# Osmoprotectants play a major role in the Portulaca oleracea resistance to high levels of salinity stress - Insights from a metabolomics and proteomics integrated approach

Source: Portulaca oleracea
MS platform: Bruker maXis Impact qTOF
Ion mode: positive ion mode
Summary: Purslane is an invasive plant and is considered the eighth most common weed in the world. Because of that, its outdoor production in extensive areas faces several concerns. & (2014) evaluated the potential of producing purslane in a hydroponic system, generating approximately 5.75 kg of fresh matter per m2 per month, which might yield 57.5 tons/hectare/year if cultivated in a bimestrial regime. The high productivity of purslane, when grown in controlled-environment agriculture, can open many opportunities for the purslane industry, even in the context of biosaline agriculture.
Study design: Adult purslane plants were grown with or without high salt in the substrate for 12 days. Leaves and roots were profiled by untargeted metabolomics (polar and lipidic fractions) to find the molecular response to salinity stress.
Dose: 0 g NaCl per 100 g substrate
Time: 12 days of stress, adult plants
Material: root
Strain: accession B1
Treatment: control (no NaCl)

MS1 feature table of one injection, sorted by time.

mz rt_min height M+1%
505.9 16.85 1.1e3 -
681.5 16.85 9.6e2 -
751.5 16.85 8.5e2 -
361.0 16.86 8.6e2 -
409.4 16.87 1.6e3 -
824.8 16.87 1.1e3 -
816.9 16.87 8.7e2 -
327.1 16.87 1.0e3 -
877.8 16.87 8.6e2 -
299.2 16.87 8.6e2 -
378.9 16.87 8.4e2 -
345.1 16.88 1.5e3 -
897.7 16.88 1.3e3 91
881.7 16.88 9.0e2 -
879.7 16.89 2.4e3 64
383.4 16.89 1.8e3 -
983.7 16.89 8.4e2 -
897.1 16.90 1.1e3 -
297.2 16.90 9.5e2 -
307.2 16.92 1.9e3 -
327.2 16.93 1.0e3 -
926.2 16.94 1.1e3 -
923.0 16.94 9.3e2 -
356.9 16.95 8.5e2 -
984.9 16.96 1.2e3 -
369.3 16.96 9.4e2 -
378.9 16.96 8.4e2 -
301.1 16.97 9.2e2 -
808.7 16.97 9.5e2 -
855.6 16.97 8.5e2 -
491.8 16.98 1.2e3 -
811.8 16.99 1.2e3 -
839.1 16.99 8.8e2 -
815.7 17.00 9.8e2 -
809.6 17.01 1.2e3 -
984.9 17.01 8.8e2 -
838.8 17.02 8.3e2 -
836.8 17.02 2.4e3 -
308.2 17.02 9.1e2 -
858.7 17.03 8.2e2 -
